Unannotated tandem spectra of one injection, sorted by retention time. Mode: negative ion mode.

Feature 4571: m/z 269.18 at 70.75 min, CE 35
below 10% | 197.19, 227.10
above 10% of base peak | 207.13, 225.21, 251.27

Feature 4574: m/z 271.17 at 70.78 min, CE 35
below 10% | 197.40, 211.14, 225.11, 228.12, 228.82
above 10% of base peak | 227.21, 235.08, 253.23, 255.32

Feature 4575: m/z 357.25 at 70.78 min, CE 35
below 10% | 271.30, 299.32, 313.18
above 10% of base peak | 311.09, 323.37, 339.28, 341.31

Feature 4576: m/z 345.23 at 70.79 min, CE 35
below 10% | 265.29, 283.18, 301.07, 311.36
above 10% of base peak | 309.20, 327.25

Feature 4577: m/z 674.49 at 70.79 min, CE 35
below 10% | 286.16, 589.13, 594.14, 597.30, 600.90, 626.11, 629.24, 630.31
above 10% of base peak | 472.04, 537.98, 545.38, 579.07, 606.44, 615.45, 616.22, 628.10, 645.72, 656.48, 664.99

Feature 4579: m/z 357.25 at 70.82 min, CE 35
below 10% | 313.28, 321.19, 323.22, 340.23
above 10% of base peak | 339.29, 341.27

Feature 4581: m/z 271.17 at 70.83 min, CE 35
below 10% | 211.20, 235.26
above 10% of base peak | 225.16, 227.15, 253.20, 255.25

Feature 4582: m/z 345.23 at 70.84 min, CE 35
below 10% | 267.11, 295.19, 301.14, 311.20
above 10% of base peak | 309.24, 327.33

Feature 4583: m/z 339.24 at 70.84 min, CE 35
below 10% | 209.95, 285.25, 291.62
above 10% of base peak | 321.25

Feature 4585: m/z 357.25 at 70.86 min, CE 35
below 10% | 255.54, 311.03, 313.16, 323.31
above 10% of base peak | 339.26, 341.16

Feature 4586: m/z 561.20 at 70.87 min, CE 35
below 10% | 431.15, 459.39, 476.88, 497.47, 511.17, 524.78, 532.88, 561.43
above 10% of base peak | 317.45, 374.22, 467.38, 515.31, 516.97, 518.12, 528.89, 542.28, 543.09

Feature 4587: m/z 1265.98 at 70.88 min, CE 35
below 10% | 1006.25, 1163.59, 1240.04
above 10% of base peak | 1105.93, 1221.11, 1224.94

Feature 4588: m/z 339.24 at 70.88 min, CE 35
below 10% | 183.14, 267.25, 293.28
above 10% of base peak | 295.17, 321.29, 323.15

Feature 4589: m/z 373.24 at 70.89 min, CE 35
below 10% | 259.37, 313.23, 357.28
above 10% of base peak | 315.08, 327.20, 329.21, 337.15, 355.28

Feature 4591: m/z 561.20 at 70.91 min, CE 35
below 10% | 215.18, 227.25, 419.47, 455.05, 457.31, 473.50, 499.13, 500.16, 500.88, 505.06, 513.18, 524.90, 541.48
above 10% of base peak | 325.48, 331.08, 332.82, 333.43, 423.20, 427.36, 435.38, 447.10, 495.09, 498.33, 515.36, 517.63, 532.57, 542.80, 546.70

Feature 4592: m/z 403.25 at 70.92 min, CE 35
below 10% | 183.14, 264.06, 289.12, 308.26, 312.93, 359.94, 361.43, 365.04, 375.21, 388.16, 401.07
above 10% of base peak | 177.34, 205.49, 233.05, 307.02, 311.24, 317.39, 323.26, 334.13, 339.47, 356.51, 357.12, 359.22, 367.32, 385.17

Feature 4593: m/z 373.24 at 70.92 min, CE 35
below 10% | 279.15, 304.91, 309.47, 311.45, 328.59, 345.08, 355.85
above 10% of base peak | 327.20, 337.19, 355.23, 357.17

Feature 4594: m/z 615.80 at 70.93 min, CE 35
below 10% | 281.43, 311.33, 381.14, 440.22, 475.16, 508.23, 531.09, 541.16, 551.44, 569.96, 583.24, 587.08, 599.51, 613.28
above 10% of base peak | 302.88, 353.26, 496.30, 520.08, 564.09, 568.09, 569.22, 571.85, 578.51, 579.32, 591.71, 594.94, 597.32, 598.33

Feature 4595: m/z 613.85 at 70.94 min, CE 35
above 10% of base peak | 268.72, 287.14, 291.08, 367.31, 385.39, 392.79, 406.87, 414.42, 423.97, 449.72, 455.35, 472.35, 474.94, 478.07, 483.59, 499.19, 525.26, 539.11, 545.39, 546.05, 547.31, 567.08, 568.35, 569.02, 575.05, 578.05, 585.09, 595.35

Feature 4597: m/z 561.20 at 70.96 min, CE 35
below 10% | 258.09, 293.36, 447.45, 533.20
above 10% of base peak | 176.10, 230.72, 233.23, 260.86, 308.97, 317.33, 322.34, 343.45, 357.01, 390.19, 455.53, 473.22, 487.11, 489.53, 492.98, 503.56, 515.08, 516.04, 519.16, 525.34, 542.78, 543.54, 544.33, 555.06

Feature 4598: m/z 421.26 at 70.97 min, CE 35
below 10% | 155.17, 199.10, 255.46, 321.14, 343.01, 377.17, 383.13, 404.30, 418.92
above 10% of base peak | 220.03, 253.28, 257.37, 276.97, 325.37, 333.30, 339.41, 347.83, 355.35, 357.48, 375.22, 386.34, 403.26

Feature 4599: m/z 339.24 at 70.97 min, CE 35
below 10% | 268.13, 294.45, 295.23, 321.97
above 10% of base peak | 321.26, 323.33

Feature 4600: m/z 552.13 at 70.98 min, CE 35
below 10% | 186.20, 500.65, 507.50, 513.50, 514.41, 515.20
above 10% of base peak | 203.78, 219.79, 220.82, 221.91, 227.54, 323.15, 393.57, 403.18, 455.39, 456.34, 460.02, 480.32, 487.45, 489.43, 497.34, 506.22, 512.06, 515.99, 516.65, 523.55, 533.37, 534.14

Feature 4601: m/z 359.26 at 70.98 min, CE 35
below 10% | 313.22, 315.12
above 10% of base peak | 341.25, 343.21

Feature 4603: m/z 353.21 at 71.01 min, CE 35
below 10% | 259.30, 309.24, 317.47
above 10% of base peak | 335.36, 337.40

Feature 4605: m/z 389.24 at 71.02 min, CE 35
below 10% | 171.08, 187.01, 219.18, 229.09, 233.02, 259.41, 284.99, 301.24, 303.15, 315.27, 321.18, 327.48, 346.93, 361.01, 367.05, 374.47, 380.10
above 10% of base peak | 261.24, 275.23, 289.36, 329.38, 343.25, 344.22, 345.14, 353.29, 371.34, 372.33

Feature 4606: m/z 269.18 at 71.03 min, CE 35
below 10% | 181.27, 195.38, 211.22, 227.27, 241.26
above 10% of base peak | 207.22, 225.29, 251.16

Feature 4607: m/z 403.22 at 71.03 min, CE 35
below 10% | 121.04, 158.92, 171.09, 199.10, 235.29, 247.23, 261.21, 261.94, 271.26, 289.00, 293.19, 302.94, 309.25, 323.46, 349.44, 353.54, 369.28, 375.23, 376.21, 390.79
above 10% of base peak | 197.33, 233.17, 339.46, 357.16, 359.18, 367.29, 385.25

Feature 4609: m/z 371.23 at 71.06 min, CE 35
below 10% | 311.35, 325.12, 327.31, 335.34, 355.31
above 10% of base peak | 353.29

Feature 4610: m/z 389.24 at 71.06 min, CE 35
below 10% | 145.15, 218.98, 227.16, 229.28, 243.41, 267.48, 293.18, 317.37, 335.30, 337.24, 344.38, 345.03, 355.26, 360.07, 374.54
above 10% of base peak | 205.13, 247.01, 261.43, 275.26, 288.71, 289.38, 315.41, 339.16, 343.31, 353.32, 371.18, 372.27, 373.28

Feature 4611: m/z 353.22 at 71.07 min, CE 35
below 10% | 309.13, 317.17
above 10% of base peak | 259.37, 335.25, 337.39

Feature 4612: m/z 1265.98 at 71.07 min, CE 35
below 10% | 906.16
above 10% of base peak | 567.35, 955.93, 1006.15, 1106.22, 1218.84

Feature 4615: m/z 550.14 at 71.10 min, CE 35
below 10% | 271.19, 333.04, 363.90, 378.17, 420.28, 461.64, 479.44, 486.10, 494.95, 503.60, 504.34, 511.04, 513.50, 531.24, 532.17, 533.99
above 10% of base peak | 201.70, 219.95, 454.28, 491.13, 507.14, 514.33, 535.24

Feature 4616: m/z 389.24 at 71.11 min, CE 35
below 10% | 171.19, 201.03, 213.32, 217.01, 219.19, 273.02, 303.23, 321.22, 329.31, 337.18, 344.07, 346.14, 348.55, 355.29, 360.38, 373.46
above 10% of base peak | 261.10, 275.15, 343.16, 353.24, 370.59, 371.27, 372.44

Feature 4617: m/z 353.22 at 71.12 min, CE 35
below 10% | 259.31, 309.24, 317.30, 319.00
above 10% of base peak | 335.31, 337.38

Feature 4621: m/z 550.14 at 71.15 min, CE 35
below 10% | 201.62, 376.14, 413.89, 479.28, 487.28, 503.80, 504.51, 517.07, 521.51, 532.39, 537.37
above 10% of base peak | 219.76, 454.21, 505.73, 513.42, 514.18, 531.56

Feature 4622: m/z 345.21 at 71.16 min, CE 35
above 10% of base peak | 309.27, 327.33

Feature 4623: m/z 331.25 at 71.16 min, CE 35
below 10% | 185.01, 285.14, 295.23, 311.22, 315.34
above 10% of base peak | 215.17, 313.36

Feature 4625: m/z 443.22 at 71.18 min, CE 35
below 10% | 188.90, 405.93, 422.92
above 10% of base peak | 187.05, 221.35, 226.91, 259.18, 269.14, 271.09, 321.38, 335.46, 337.44, 339.29, 341.82, 351.05, 353.45, 363.00, 373.90, 383.11, 385.41, 387.22, 395.16, 397.31, 399.39, 403.76, 407.12, 425.06, 434.03

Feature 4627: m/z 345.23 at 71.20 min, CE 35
below 10% | 283.28
above 10% of base peak | 309.26, 327.23

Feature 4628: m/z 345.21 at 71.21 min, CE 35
below 10% | 311.18
above 10% of base peak | 309.34, 327.25

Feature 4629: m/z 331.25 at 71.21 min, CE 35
below 10% | 215.18, 234.98, 268.45
above 10% of base peak | 295.31, 311.30, 313.25

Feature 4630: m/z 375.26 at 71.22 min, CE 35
below 10% | 168.14, 187.22, 243.16, 275.26, 295.17, 297.26, 314.17, 315.21, 317.24, 337.47, 341.17, 359.19, 375.04
above 10% of base peak | 331.46, 339.25, 343.35, 357.19

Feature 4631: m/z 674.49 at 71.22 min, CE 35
below 10% | 287.34, 531.91, 579.09, 586.47, 611.02
above 10% of base peak | 380.28, 382.40, 409.06, 420.55, 461.86, 470.04, 503.23, 546.05, 556.88, 563.66, 568.46, 606.04, 616.41, 627.06, 628.09, 630.13, 637.90, 645.12, 656.36, 657.39

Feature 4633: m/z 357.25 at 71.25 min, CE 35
below 10% | 285.29, 313.14, 323.20
above 10% of base peak | 339.26, 341.36

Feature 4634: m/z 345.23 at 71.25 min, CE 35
below 10% | 311.35
above 10% of base peak | 309.24, 327.24

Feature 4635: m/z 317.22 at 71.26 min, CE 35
above 10% of base peak | 299.24

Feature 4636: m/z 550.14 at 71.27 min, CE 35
below 10% | 183.90, 321.89, 351.44, 382.30, 451.25, 459.30, 460.12, 506.57, 513.16, 535.36
above 10% of base peak | 201.61, 219.88, 380.05, 454.26, 476.02, 487.71, 488.56, 512.31, 514.30, 531.37, 532.11

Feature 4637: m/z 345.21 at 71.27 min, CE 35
below 10% | 301.10, 311.29
above 10% of base peak | 309.34, 327.24

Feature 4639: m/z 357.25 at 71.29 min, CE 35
below 10% | 285.38, 311.10, 323.31, 340.34
above 10% of base peak | 339.24, 341.40

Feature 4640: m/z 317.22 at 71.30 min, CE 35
above 10% of base peak | 299.25

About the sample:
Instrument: LTQ-FT (Thermo Fisher Scientific)
Run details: blank injection
Project: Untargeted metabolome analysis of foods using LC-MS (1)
